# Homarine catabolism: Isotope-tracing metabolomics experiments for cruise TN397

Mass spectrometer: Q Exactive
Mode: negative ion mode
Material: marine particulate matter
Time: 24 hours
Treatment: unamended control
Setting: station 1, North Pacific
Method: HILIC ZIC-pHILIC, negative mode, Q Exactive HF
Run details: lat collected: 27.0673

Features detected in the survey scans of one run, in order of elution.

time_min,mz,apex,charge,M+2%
6.86,129.0297,4.1e4,-,-
6.89,221.1547,4.3e4,-,-
6.90,214.0803,7.3e4,-,-
6.90,213.0738,6.3e4,-,-
6.96,227.1049,4.5e4,-,-
6.98,61.0357,9.7e4,-,-
6.98,157.0115,5.9e4,-,-
6.99,68.0243,8.1e4,-,-
6.99,126.0300,5.3e4,-,-
6.99,139.9372,4.3e4,-,-
7.01,61.0365,7.8e4,-,-
7.01,116.0343,5.3e4,-,-
7.04,128.0344,3.1e5,-,-
7.04,61.0023,1.2e5,-,-
7.04,61.0430,4.3e4,-,-
7.06,93.0448,7.3e4,-,-
7.06,117.0197,7.1e4,-,-
7.06,66.0166,6.3e4,-,-
7.06,237.0893,4.9e4,-,-
7.07,206.0465,5.0e4,-,-
7.09,78.9657,4.5e4,-,-
7.10,169.0977,1.9e5,-,-
7.10,155.0356,5.2e4,-,-
7.12,128.0344,4.4e5,-,-
7.12,249.1778,4.4e4,-,-
7.13,98.0349,1.0e5,-,-
7.13,205.0730,4.2e4,-,-
7.13,93.0196,4.1e4,-,-
7.15,76.9869,2.6e5,-,-
7.15,135.0667,1.7e5,-,-
7.16,112.0506,5.7e4,-,-
7.18,128.0344,4.1e5,1,-
7.18,130.0864,9.3e4,-,-
7.18,112.0142,5.6e4,-,-
7.18,187.0734,4.7e4,-,-
7.18,88.9870,4.5e4,-,-
7.19,127.0141,4.3e4,-,-
7.21,87.0440,3.2e5,-,-
7.21,248.7662,4.8e4,-,-
7.21,157.0115,4.6e4,-,-
